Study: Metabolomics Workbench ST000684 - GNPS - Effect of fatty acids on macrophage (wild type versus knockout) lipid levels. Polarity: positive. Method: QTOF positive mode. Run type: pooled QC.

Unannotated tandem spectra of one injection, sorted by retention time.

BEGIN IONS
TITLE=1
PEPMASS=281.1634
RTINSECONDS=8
121.0279 4
122.0308 5
149.0225 59
150.0260 82
151.0279 100
205.0852 5
206.0888 7
207.0930 18
281.1638 30
END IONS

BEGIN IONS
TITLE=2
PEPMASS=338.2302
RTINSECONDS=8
59.0620 100
60.0636 13
60.0830 16
149.0232 5
171.1343 5
216.9570 4
256.9613 8
279.0913 4
279.1623 7
280.0955 10
320.2019 4
END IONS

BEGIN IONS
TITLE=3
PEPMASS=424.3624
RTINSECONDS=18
89.0589 9
133.0834 14
177.1090 4
239.1455 75
407.3291 37
424.3589 100
END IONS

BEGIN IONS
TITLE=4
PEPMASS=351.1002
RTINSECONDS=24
104.9921 32
186.9945 66
268.9985 100
351.1010 92
END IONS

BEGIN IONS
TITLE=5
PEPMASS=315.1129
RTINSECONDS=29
59.0628 43
88.1131 7
102.1256 2
121.0977 3
133.0591 3
134.0698 2
149.0194 2
150.0283 3
172.0939 3
209.1265 2
212.2035 2
237.1786 5
247.1644 2
262.1852 5
265.1015 2
265.1888 2
279.2262 2
280.1515 2
280.2002 6
280.2380 4
283.1475 3
297.1364 4
297.1653 4
297.2116 7
297.2460 4
298.1652 7
298.2151 8
298.2578 2
315.1110 100
END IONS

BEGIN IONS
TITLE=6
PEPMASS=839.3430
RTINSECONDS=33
425.1361 30
453.1686 100
839.3442 23
END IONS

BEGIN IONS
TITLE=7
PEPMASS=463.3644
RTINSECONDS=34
88.1140 14
119.0849 1
297.1285 1
376.2676 2
403.2322 1
417.2245 3
418.2323 2
445.1848 1
463.3631 100
END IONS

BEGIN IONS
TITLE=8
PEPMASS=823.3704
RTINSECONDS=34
409.1636 28
437.1945 100
823.3680 36
END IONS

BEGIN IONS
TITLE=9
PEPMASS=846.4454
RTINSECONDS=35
119.0857 14
135.0805 6
281.1390 14
295.1183 5
397.2021 5
415.2115 100
432.2378 54
846.4425 19
END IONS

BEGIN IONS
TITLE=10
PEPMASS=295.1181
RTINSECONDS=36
93.0713 8
95.0887 7
105.0694 19
107.0877 12
119.0834 9
123.0798 8
123.1139 8
133.0643 100
149.0238 24
151.0782 10
161.0968 15
162.1008 6
165.1251 7
175.1177 12
193.1075 4
219.1395 5
221.1234 9
222.1185 5
231.2166 18
235.1180 6
235.1661 9
241.1936 5
249.2266 29
253.1493 5
259.2109 9
263.1547 6
277.1524 15
277.2173 97
278.1896 11
295.1211 75
END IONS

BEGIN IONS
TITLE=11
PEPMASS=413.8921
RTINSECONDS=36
88.1132 64
102.1292 23
119.0879 62
133.0606 38
134.0692 20
135.0753 13
143.0756 10
149.0589 7
155.1054 30
181.1006 7
209.0801 58
219.1715 18
255.1288 45
263.1106 18
263.1318 18
267.1260 18
271.1433 18
273.2274 18
303.1780 19
305.1029 46
319.2194 15
333.2822 15
351.1535 10
353.9547 20
361.2719 26
379.2345 26
379.2941 29
397.0724 22
397.0969 22
397.1605 22
397.1772 21
397.2007 100
397.2202 22
397.2390 16
397.2666 24
397.2854 27
END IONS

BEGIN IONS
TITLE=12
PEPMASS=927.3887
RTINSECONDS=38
453.1581 5
513.1802 100
867.3578 21
927.3842 54
END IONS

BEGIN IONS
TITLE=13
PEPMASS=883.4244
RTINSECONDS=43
437.1930 73
469.2187 100
883.4199 67
END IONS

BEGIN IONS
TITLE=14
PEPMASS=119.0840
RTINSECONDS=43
51.0287 6
59.0520 2
60.0463 2
60.0506 2
65.0417 11
77.0406 21
78.0471 6
79.0589 3
91.0561 34
102.0917 3
103.0564 11
104.0640 7
115.0537 13
117.0715 7
119.0859 100
END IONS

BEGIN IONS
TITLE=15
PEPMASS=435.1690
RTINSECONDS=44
119.0865 23
120.0894 19
121.0925 6
135.0805 8
136.0836 8
165.0305 6
183.0435 8
229.0037 18
283.1429 4
284.1506 4
379.1073 4
417.2167 6
418.2239 100
435.1712 48
END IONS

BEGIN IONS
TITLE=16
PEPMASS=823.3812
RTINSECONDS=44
409.1756 10
437.1948 100
823.3819 38
END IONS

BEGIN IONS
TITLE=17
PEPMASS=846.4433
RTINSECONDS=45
119.0860 10
281.1395 8
415.2120 100
432.2383 28
846.4430 13
END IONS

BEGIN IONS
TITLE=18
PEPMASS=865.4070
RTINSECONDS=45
437.1951 26
451.2097 100
END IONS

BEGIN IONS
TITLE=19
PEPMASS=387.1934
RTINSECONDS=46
175.0158 33
231.0776 7
275.0702 11
313.1230 6
314.1248 16
331.1312 100
370.1860 27
387.1950 99
END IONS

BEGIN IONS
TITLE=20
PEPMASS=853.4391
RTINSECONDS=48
437.1943 69
438.1984 100
439.2015 69
END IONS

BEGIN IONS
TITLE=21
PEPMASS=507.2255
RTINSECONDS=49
331.1316 10
377.0861 7
387.1921 10
395.1026 18
433.1573 11
451.1660 100
END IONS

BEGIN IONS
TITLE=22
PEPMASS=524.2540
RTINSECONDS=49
331.1303 11
377.0915 5
387.1923 8
395.1022 17
433.1537 8
451.1648 100
507.2250 9
524.2538 17
END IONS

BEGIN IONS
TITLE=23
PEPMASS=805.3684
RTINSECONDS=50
391.1734 12
437.1945 100
805.3681 42
END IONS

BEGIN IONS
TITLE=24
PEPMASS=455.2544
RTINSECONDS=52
59.0629 21
438.3410 1
455.2540 100
END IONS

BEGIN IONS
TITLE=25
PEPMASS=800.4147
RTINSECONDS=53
119.0843 12
281.1362 7
313.1239 11
369.1794 53
385.1994 6
386.2107 25
399.2151 5
415.2097 100
432.2393 32
449.1433 7
453.1629 4
522.2260 4
522.2586 5
800.4144 33
END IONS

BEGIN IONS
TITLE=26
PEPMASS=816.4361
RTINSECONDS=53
119.0852 8
133.0657 10
251.1275 52
281.1396 10
385.1994 37
402.2269 35
415.2121 100
432.2379 28
439.2567 5
457.2570 6
474.2919 8
816.4347 45
END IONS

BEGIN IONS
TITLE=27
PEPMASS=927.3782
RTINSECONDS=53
437.1908 8
453.1670 18
457.1761 23
473.1458 10
513.1797 100
513.2318 31
513.2875 4
515.1898 10
529.2035 9
867.3565 46
867.4014 20
END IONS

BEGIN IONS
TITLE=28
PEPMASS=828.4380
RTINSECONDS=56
119.0839 17
263.1259 20
397.2018 98
414.2278 100
415.2107 52
432.2369 25
437.1918 8
530.2026 4
741.4750 9
828.4366 73
END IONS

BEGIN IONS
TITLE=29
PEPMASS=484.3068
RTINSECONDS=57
88.1119 32
283.1828 2
327.1920 1
327.2058 3
467.3662 2
484.3041 100
END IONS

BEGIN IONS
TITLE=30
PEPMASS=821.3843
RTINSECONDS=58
274.2729 23
275.2737 10
318.3022 21
319.3052 17
363.3378 9
364.3468 5
407.1808 100
437.1928 98
453.1693 5
479.2408 38
761.3994 6
821.3937 50
END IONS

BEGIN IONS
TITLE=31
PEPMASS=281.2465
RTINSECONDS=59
121.0282 4
133.0645 32
149.0220 57
150.0256 84
151.0279 100
205.0901 4
206.0896 9
207.0924 21
235.2427 4
263.1936 4
263.2333 7
281.2461 36
END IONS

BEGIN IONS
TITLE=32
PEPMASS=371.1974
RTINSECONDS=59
59.0625 49
83.0472 2
119.0853 7
129.0500 5
133.0673 3
142.0792 4
145.0974 4
156.0952 3
157.1014 12
159.1161 5
175.0137 10
185.1309 22
203.1431 8
221.1570 3
231.0825 3
242.2537 5
268.2628 30
275.2718 9
275.2805 6
315.1395 34
353.2144 7
353.2535 3
354.2894 7
371.2007 100
END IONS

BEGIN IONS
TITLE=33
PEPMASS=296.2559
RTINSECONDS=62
149.0228 100
205.0853 16
279.1587 18
296.2565 97
END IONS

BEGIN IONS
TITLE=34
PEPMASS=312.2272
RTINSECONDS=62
91.0538 79
149.0228 100
161.1021 5
179.1055 4
183.0983 11
193.1217 5
205.0855 28
221.1150 6
239.1222 5
252.2015 7
267.1858 5
277.2101 5
294.2161 4
294.2531 6
295.1650 9
295.1866 25
295.2193 27
END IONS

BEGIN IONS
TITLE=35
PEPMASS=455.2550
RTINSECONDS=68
59.0631 38
455.2557 100
END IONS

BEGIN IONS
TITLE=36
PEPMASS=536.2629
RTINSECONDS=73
88.1127 14
105.0694 10
133.0645 4
184.0736 8
258.2774 10
279.1199 7
337.0231 9
393.0900 30
399.1811 9
449.1510 34
495.1707 4
519.2328 100
END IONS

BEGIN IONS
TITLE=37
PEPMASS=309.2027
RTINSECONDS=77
57.0746 5
89.0608 8
129.0739 8
131.0838 9
133.0648 100
133.0997 6
137.0558 6
137.0960 6
145.1004 5
151.0943 6
152.0963 9
159.0768 8
159.1146 22
165.0541 6
177.1235 6
187.1116 11
193.1218 12
201.0916 12
207.1371 7
217.1561 6
221.1189 7
226.1958 5
231.1011 99
235.1442 6
249.1113 56
253.1510 6
267.1819 5
273.2600 8
277.1775 9
277.2162 7
281.2052 17
291.1259 5
291.1600 6
291.2325 12
291.2716 16
292.2558 43
END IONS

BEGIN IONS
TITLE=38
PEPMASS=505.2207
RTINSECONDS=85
59.0626 18
364.2943 31
385.1230 1
385.1577 4
445.1674 3
445.1898 2
449.2611 2
487.3737 2
488.3759 2
505.2267 100
END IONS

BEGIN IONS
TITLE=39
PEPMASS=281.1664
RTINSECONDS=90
122.0334 5
149.0231 56
150.0263 79
151.0276 100
205.0887 5
206.0887 8
207.0895 17
239.1557 4
281.1647 36
END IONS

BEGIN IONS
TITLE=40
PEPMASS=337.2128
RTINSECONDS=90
59.0626 100
337.2141 68
END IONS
